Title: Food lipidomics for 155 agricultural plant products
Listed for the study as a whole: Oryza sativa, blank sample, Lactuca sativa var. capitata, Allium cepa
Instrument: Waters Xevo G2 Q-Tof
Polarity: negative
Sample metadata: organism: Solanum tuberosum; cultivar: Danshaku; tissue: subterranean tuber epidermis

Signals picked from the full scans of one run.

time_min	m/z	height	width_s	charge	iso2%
0.09	219.847	7.1e2	2	-	-
0.13	180.839	6.7e2	1	-	-
0.14	221.842	6.2e2	4	-	-
0.15	109.039	5.7e2	3	-	-
0.18	162.839	6.4e2	3	-	-
0.19	180.841	7.1e2	4	-	-
0.21	219.847	7.2e2	4	-	-
0.23	886.480	1.2e3	4	-	-
0.24	896.506	2.0e4	6	1	-
0.24	912.502	6.3e3	6	1	33
0.24	341.111	2.1e3	8	-	-
0.24	899.520	1.3e3	6	-	-
0.24	146.966	7.9e2	2	-	-
0.24	888.479	7.4e2	6	-	-
0.26	328.120	3.0e4	6	1	-
0.26	310.109	9.1e3	7	-	-
0.26	142.998	4.8e3	6	-	-
0.26	133.030	1.8e3	7	-	-
0.26	639.239	1.6e3	5	-	-
0.26	269.082	1.5e3	7	-	-
0.29	177.019	7.5e4	7	-	-
0.29	179.035	3.7e4	7	1	-
0.29	135.045	8.9e3	7	-	-
0.29	623.244	3.4e3	7	1	-
0.29	357.063	2.0e3	7	1	-
0.29	655.233	7.0e2	8	1	-
0.33	193.050	8.8e3	7	-	-
0.33	191.055	7.4e3	6	1	-
0.33	420.061	2.3e3	8	-	-
0.33	353.087	1.1e3	9	-	-
0.37	180.839	8.6e2	11	-	-
0.38	303.900	8.2e2	3	-	-
0.41	134.865	7.2e2	2	-	-
0.41	132.867	6.4e2	3	-	-
0.41	180.924	9.9e2	2	-	-
0.41	182.922	6.0e2	2	-	-
0.41	327.218	1.1e3	12	-	-
0.47	191.054	6.4e2	2	-	-
0.49	418.113	6.1e2	2	-	-
0.50	180.841	7.6e2	8	-	-
